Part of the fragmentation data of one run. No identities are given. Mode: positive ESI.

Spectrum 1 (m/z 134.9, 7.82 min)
m/z 116.9 (100); m/z 134.9 (75); m/z 133.1 (65)

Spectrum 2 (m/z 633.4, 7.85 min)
m/z 633.4 (100); m/z 577.8 (55); m/z 442.8 (52); m/z 414.2 (51); m/z 633.3 (51); m/z 500.8 (50); m/z 476.8 (46); m/z 549.8 (45); m/z 577.8 (45); m/z 380.4 (44); m/z 566.8 (40); m/z 532.8 (39); m/z 288.9 (38); m/z 586.8 (38); m/z 174.1 (35); m/z 589.4 (33); m/z 593.4 (33); m/z 506.8 (32); m/z 529.8 (32); m/z 561.8 (32); m/z 346.9 (30); m/z 582.7 (29)

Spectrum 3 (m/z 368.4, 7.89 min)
m/z 368.4 (100); m/z 263.9 (63); m/z 290.9 (53); m/z 364.2 (52); m/z 298.9 (51); m/z 325.1 (49); m/z 324.3 (48); m/z 342.9 (48); m/z 189.1 (47); m/z 202.0 (47); m/z 329.3 (47); m/z 270.9 (46); m/z 281.5 (46); m/z 318.6 (46); m/z 145.1 (44); m/z 296.9 (44); m/z 325.9 (43); m/z 306.9 (42); m/z 254.9 (41); m/z 320.9 (40); m/z 250.9 (35); m/z 368.2 (34)

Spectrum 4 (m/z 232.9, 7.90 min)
m/z 214.9 (100); m/z 232.9 (82); m/z 208.4 (64); m/z 194.0 (55); m/z 191.9 (54); m/z 182.9 (53); m/z 210.0 (53); m/z 230.9 (53); m/z 146.9 (52); m/z 186.9 (52); m/z 161.1 (50); m/z 199.4 (50); m/z 133.8 (49); m/z 194.9 (47); m/z 144.0 (46); m/z 230.3 (44); m/z 231.1 (44); m/z 212.8 (43); m/z 116.0 (40); m/z 193.4 (39); m/z 198.9 (39); m/z 107.9 (36)

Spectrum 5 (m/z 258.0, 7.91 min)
m/z 178.9 (100); m/z 252.9 (74); m/z 217.2 (70); m/z 177.6 (67); m/z 156.5 (57); m/z 166.9 (57); m/z 256.3 (55); m/z 214.9 (50); m/z 198.9 (49); m/z 156.9 (48); m/z 214.5 (48); m/z 234.9 (48); m/z 236.0 (48); m/z 216.9 (47); m/z 224.1 (47); m/z 95.6 (46); m/z 174.9 (46); m/z 201.4 (45); m/z 211.9 (45); m/z 102.7 (43); m/z 209.2 (42); m/z 215.9 (40)

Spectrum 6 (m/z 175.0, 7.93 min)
m/z 175.0 (100); m/z 155.0 (54); m/z 173.1 (35); m/z 144.0 (34); m/z 157.0 (33); m/z 167.0 (32); m/z 144.6 (31); m/z 159.0 (31); m/z 109.7 (30); m/z 136.0 (28); m/z 175.0 (27); m/z 139.0 (25); m/z 117.0 (25); m/z 132.0 (24); m/z 163.0 (24); m/z 130.0 (23); m/z 160.1 (23); m/z 116.9 (22); m/z 117.0 (20); m/z 147.1 (20); m/z 107.0 (19); m/z 116.0 (19)

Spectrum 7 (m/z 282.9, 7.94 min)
m/z 228.9 (100); m/z 99.8 (98); m/z 217.0 (92); m/z 221.9 (92); m/z 251.9 (88); m/z 270.9 (88); m/z 219.2 (82); m/z 218.9 (78); m/z 254.9 (77); m/z 260.9 (75); m/z 244.1 (72); m/z 257.9 (71); m/z 206.9 (69); m/z 243.9 (69); m/z 255.2 (66); m/z 147.9 (65); m/z 244.9 (63); m/z 202.0 (57); m/z 263.9 (57); m/z 261.4 (55); m/z 269.9 (55); m/z 266.1 (48)

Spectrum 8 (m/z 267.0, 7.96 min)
m/z 221.9 (100); m/z 223.1 (67); m/z 241.4 (63); m/z 263.4 (58); m/z 214.6 (56); m/z 214.7 (56); m/z 234.0 (55); m/z 230.1 (52); m/z 223.7 (51); m/z 230.9 (51); m/z 179.1 (50); m/z 193.9 (50); m/z 185.9 (49); m/z 206.1 (48); m/z 264.4 (43); m/z 124.1 (42); m/z 230.4 (42); m/z 165.0 (41); m/z 241.1 (40); m/z 265.1 (39); m/z 212.1 (36); m/z 265.2 (36)

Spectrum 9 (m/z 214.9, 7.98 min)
m/z 213.1 (100); m/z 186.1 (76); m/z 183.4 (65); m/z 204.1 (64); m/z 122.1 (61); m/z 193.0 (57); m/z 212.1 (56); m/z 213.1 (52); m/z 195.1 (48); m/z 99.3 (47); m/z 187.5 (44); m/z 213.1 (44); m/z 183.9 (41); m/z 195.9 (40); m/z 117.1 (39); m/z 170.1 (38); m/z 214.9 (38); m/z 174.9 (33); m/z 183.1 (32); m/z 186.9 (22); m/z 171.0 (19); m/z 173.9 (11)

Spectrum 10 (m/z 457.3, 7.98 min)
m/z 457.3 (100); m/z 386.9 (70); m/z 415.2 (54); m/z 408.8 (52); m/z 417.8 (51); m/z 368.9 (48); m/z 313.2 (47); m/z 398.9 (47); m/z 348.9 (46); m/z 360.9 (43); m/z 372.9 (43); m/z 370.9 (42); m/z 351.3 (40); m/z 412.8 (40); m/z 335.9 (39); m/z 319.9 (38); m/z 405.3 (38); m/z 455.4 (38); m/z 414.1 (37); m/z 441.3 (37); m/z 438.9 (36); m/z 416.9 (32)

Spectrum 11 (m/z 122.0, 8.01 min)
m/z 122.1 (100); m/z 107.1 (40); m/z 120.0 (40); m/z 102.0 (33); m/z 108.1 (32); m/z 104.0 (32); m/z 100.2 (28); m/z 122.1 (10)

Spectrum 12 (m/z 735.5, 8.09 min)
m/z 735.5 (100); m/z 565.7 (43); m/z 624.8 (37); m/z 647.2 (36); m/z 521.2 (35); m/z 615.7 (35); m/z 551.8 (32); m/z 520.7 (31); m/z 483.1 (30); m/z 684.2 (30); m/z 697.1 (30); m/z 619.7 (29); m/z 372.2 (28); m/z 423.1 (28); m/z 668.7 (28); m/z 690.8 (28); m/z 691.7 (28); m/z 483.1 (27); m/z 659.2 (27); m/z 663.4 (27); m/z 734.0 (27); m/z 588.7 (26)

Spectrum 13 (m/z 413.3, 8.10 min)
m/z 413.3 (100); m/z 393.4 (74); m/z 370.9 (62); m/z 401.9 (57); m/z 313.2 (54); m/z 318.8 (52); m/z 382.3 (52); m/z 398.8 (49); m/z 278.9 (45); m/z 285.5 (45); m/z 291.9 (45); m/z 318.0 (44); m/z 337.2 (44); m/z 389.9 (43); m/z 342.9 (40); m/z 343.9 (40); m/z 331.2 (38); m/z 350.9 (38); m/z 371.2 (38); m/z 384.7 (38); m/z 388.9 (38); m/z 369.9 (36)

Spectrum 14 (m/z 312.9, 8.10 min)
m/z 294.9 (100); m/z 308.9 (94); m/z 252.9 (73); m/z 300.9 (69); m/z 271.9 (68); m/z 279.9 (67); m/z 291.4 (67); m/z 291.4 (67); m/z 278.9 (62); m/z 312.9 (61); m/z 249.9 (60); m/z 272.1 (57); m/z 291.7 (56); m/z 243.2 (54); m/z 282.5 (52); m/z 268.1 (51); m/z 214.1 (50); m/z 313.2 (50); m/z 276.9 (49); m/z 260.9 (46); m/z 270.9 (46); m/z 264.9 (43)

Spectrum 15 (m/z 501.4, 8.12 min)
m/z 501.4 (100); m/z 397.2 (37); m/z 428.9 (36); m/z 300.9 (34); m/z 379.4 (28); m/z 337.9 (28); m/z 379.2 (28); m/z 419.9 (28); m/z 436.8 (28); m/z 339.2 (26); m/z 470.0 (26); m/z 318.3 (26); m/z 463.4 (24); m/z 467.8 (24); m/z 348.9 (23); m/z 390.9 (23); m/z 420.2 (22); m/z 427.2 (22); m/z 391.9 (22); m/z 455.8 (22); m/z 265.4 (21); m/z 318.9 (21)

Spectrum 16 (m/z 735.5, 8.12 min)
m/z 735.5 (100); m/z 482.5 (52); m/z 648.2 (47); m/z 656.8 (43); m/z 653.7 (42); m/z 599.7 (39); m/z 620.8 (38); m/z 584.8 (37); m/z 624.3 (37); m/z 574.8 (35); m/z 680.2 (31); m/z 735.4 (30); m/z 701.4 (29); m/z 683.7 (28); m/z 611.1 (27); m/z 715.7 (26); m/z 621.8 (25); m/z 565.8 (23); m/z 487.8 (21); m/z 360.9 (18); m/z 635.7 (18); m/z 398.8 (13)

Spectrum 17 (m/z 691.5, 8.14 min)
m/z 691.5 (100); m/z 559.7 (16); m/z 595.1 (15); m/z 313.3 (15); m/z 691.3 (15); m/z 510.8 (14); m/z 421.3 (14); m/z 560.3 (12); m/z 458.3 (12); m/z 417.9 (12); m/z 576.5 (11); m/z 553.3 (11); m/z 420.8 (10); m/z 628.7 (10); m/z 655.7 (10); m/z 614.6 (10); m/z 617.6 (10); m/z 571.1 (9); m/z 674.3 (9); m/z 653.8 (8); m/z 496.8 (8); m/z 368.9 (8)

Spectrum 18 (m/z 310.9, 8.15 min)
m/z 309.1 (100); m/z 290.9 (71); m/z 258.9 (69); m/z 277.8 (50); m/z 298.9 (45); m/z 276.9 (45); m/z 227.1 (44); m/z 286.9 (43); m/z 267.0 (41); m/z 186.0 (39); m/z 260.7 (39); m/z 280.9 (39); m/z 303.1 (36); m/z 278.9 (35); m/z 294.9 (35); m/z 311.3 (34); m/z 300.4 (33); m/z 125.1 (31); m/z 240.9 (31); m/z 247.0 (30); m/z 291.4 (29); m/z 308.9 (28)

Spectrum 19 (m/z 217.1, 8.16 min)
m/z 217.1 (100); m/z 164.9 (50); m/z 122.5 (46); m/z 155.9 (44); m/z 183.4 (37); m/z 211.0 (36); m/z 201.9 (34); m/z 154.6 (31); m/z 153.0 (30); m/z 184.4 (28); m/z 97.6 (28); m/z 175.1 (26); m/z 212.9 (25); m/z 200.9 (24); m/z 157.0 (24); m/z 193.0 (22); m/z 120.0 (21); m/z 213.9 (17); m/z 107.2 (17); m/z 173.9 (16); m/z 125.9 (15); m/z 165.9 (10)

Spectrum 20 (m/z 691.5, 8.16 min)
m/z 691.5 (100); m/z 214.5 (46); m/z 500.2 (45); m/z 554.9 (41); m/z 544.4 (37); m/z 602.2 (36); m/z 622.2 (33); m/z 691.4 (31); m/z 626.7 (27); m/z 618.8 (27); m/z 216.9 (26); m/z 624.8 (26); m/z 623.1 (25); m/z 406.8 (24); m/z 689.4 (24); m/z 626.8 (24); m/z 674.7 (24); m/z 309.8 (23); m/z 632.0 (23); m/z 585.1 (22); m/z 489.0 (20); m/z 512.9 (19)

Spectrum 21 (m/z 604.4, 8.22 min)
m/z 557.2 (100); m/z 157.1 (98); m/z 520.5 (93); m/z 524.8 (85); m/z 495.2 (82); m/z 531.9 (79); m/z 517.8 (74); m/z 534.8 (72); m/z 454.0 (70); m/z 565.1 (70); m/z 560.7 (66); m/z 264.9 (64); m/z 518.8 (62); m/z 480.8 (54); m/z 539.8 (54); m/z 558.8 (52); m/z 532.8 (48); m/z 539.7 (48); m/z 604.4 (48); m/z 540.8 (44); m/z 602.4 (38); m/z 537.2 (33)

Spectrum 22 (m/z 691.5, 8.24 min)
m/z 691.5 (100); m/z 585.8 (32); m/z 591.7 (29); m/z 555.4 (27); m/z 313.4 (25); m/z 641.0 (23); m/z 349.9 (22); m/z 547.5 (21); m/z 629.1 (21); m/z 509.3 (21); m/z 532.1 (21); m/z 648.1 (20); m/z 533.3 (19); m/z 496.9 (19); m/z 618.8 (19); m/z 652.7 (19); m/z 608.4 (17); m/z 608.8 (17); m/z 689.1 (17); m/z 592.7 (16); m/z 530.8 (15); m/z 620.7 (15)

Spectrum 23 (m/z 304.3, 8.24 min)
m/z 304.3 (100); m/z 212.2 (62); m/z 269.9 (62); m/z 282.9 (58); m/z 290.9 (55); m/z 248.2 (54); m/z 186.1 (52); m/z 234.9 (50); m/z 264.9 (49); m/z 304.2 (42); m/z 210.6 (41); m/z 281.9 (39); m/z 255.9 (38); m/z 245.9 (37); m/z 245.9 (37); m/z 201.5 (32); m/z 158.9 (27); m/z 223.1 (27); m/z 256.9 (23); m/z 282.0 (22); m/z 300.4 (18); m/z 199.1 (11)

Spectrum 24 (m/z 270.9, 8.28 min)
m/z 175.0 (100); m/z 174.0 (58); m/z 240.2 (58); m/z 230.9 (56); m/z 109.0 (54); m/z 256.9 (47); m/z 232.9 (46); m/z 243.9 (44); m/z 112.2 (41); m/z 134.9 (41); m/z 158.9 (40); m/z 214.9 (36); m/z 250.9 (36); m/z 172.5 (35); m/z 233.0 (32); m/z 245.1 (31); m/z 248.9 (30); m/z 135.0 (22); m/z 218.4 (15); m/z 228.9 (14); m/z 109.1 (11); m/z 233.3 (5)

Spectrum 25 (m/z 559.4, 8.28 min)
m/z 559.4 (100); m/z 342.1 (62); m/z 490.8 (57); m/z 340.8 (49); m/z 509.9 (47); m/z 245.1 (41); m/z 452.8 (41); m/z 490.8 (41); m/z 335.2 (40); m/z 466.8 (40); m/z 512.8 (40); m/z 399.2 (39); m/z 506.1 (39); m/z 557.4 (38); m/z 511.2 (36); m/z 498.8 (35); m/z 376.9 (34); m/z 473.9 (32); m/z 559.2 (30); m/z 557.5 (29); m/z 426.8 (28); m/z 555.8 (28)

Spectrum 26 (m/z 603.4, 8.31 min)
m/z 603.4 (100); m/z 398.8 (53); m/z 517.1 (53); m/z 415.3 (50); m/z 492.7 (50); m/z 469.8 (46); m/z 526.8 (46); m/z 490.8 (43); m/z 515.8 (41); m/z 517.8 (41); m/z 273.1 (39); m/z 554.8 (39); m/z 579.1 (37); m/z 419.2 (34); m/z 437.8 (34); m/z 534.8 (34); m/z 557.4 (34); m/z 323.2 (33); m/z 327.9 (33); m/z 507.3 (33); m/z 462.8 (31); m/z 362.8 (29)

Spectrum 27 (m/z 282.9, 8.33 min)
m/z 279.4 (100); m/z 280.9 (95); m/z 248.5 (88); m/z 260.9 (88); m/z 194.9 (87); m/z 262.0 (85); m/z 187.1 (80); m/z 225.9 (78); m/z 242.9 (75); m/z 242.9 (75); m/z 261.9 (75); m/z 260.9 (73); m/z 243.8 (72); m/z 266.3 (72); m/z 254.9 (70); m/z 249.0 (68); m/z 215.9 (67); m/z 239.6 (67); m/z 247.2 (67); m/z 262.4 (65); m/z 187.6 (60); m/z 226.0 (55)

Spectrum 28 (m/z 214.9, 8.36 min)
m/z 182.9 (100); m/z 212.9 (90); m/z 194.1 (56); m/z 191.9 (55); m/z 194.0 (53); m/z 200.9 (52); m/z 164.9 (49); m/z 193.5 (49); m/z 175.9 (47); m/z 126.0 (44); m/z 185.1 (44); m/z 212.0 (43); m/z 213.1 (43); m/z 190.0 (42); m/z 198.6 (40); m/z 175.0 (39); m/z 203.6 (36); m/z 158.9 (35); m/z 153.0 (33); m/z 156.9 (33); m/z 155.9 (32); m/z 144.0 (31)

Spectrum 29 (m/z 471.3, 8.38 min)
m/z 471.3 (100); m/z 329.9 (83); m/z 418.9 (78); m/z 468.8 (78); m/z 428.8 (77); m/z 413.8 (73); m/z 303.1 (72); m/z 365.4 (66); m/z 421.1 (66); m/z 471.3 (64); m/z 336.9 (61); m/z 423.8 (61); m/z 304.8 (53); m/z 452.3 (53); m/z 392.8 (52); m/z 309.2 (48); m/z 350.8 (48); m/z 405.2 (47); m/z 430.8 (47); m/z 354.9 (42); m/z 307.1 (41); m/z 400.9 (41)

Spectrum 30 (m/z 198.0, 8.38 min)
m/z 175.0 (100); m/z 157.0 (74); m/z 159.0 (39); m/z 181.0 (33); m/z 148.5 (31); m/z 160.1 (28); m/z 185.5 (27); m/z 194.9 (27); m/z 141.0 (24); m/z 158.0 (24); m/z 148.5 (23); m/z 123.0 (23); m/z 140.0 (23); m/z 198.0 (23); m/z 173.0 (21); m/z 139.0 (18); m/z 138.9 (18); m/z 120.3 (17); m/z 158.0 (16); m/z 162.0 (16); m/z 180.0 (14); m/z 189.0 (13)

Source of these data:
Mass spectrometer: maXis
Study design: Microbial isolates associated with the coral Montastraea annularis were profiled by mass spectrometry for molecular networking. The runs include isolate extracts, a media blank and a solvent blank.
This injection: method: maXis; run type: medium control
Title: M annularis microbial community isolates
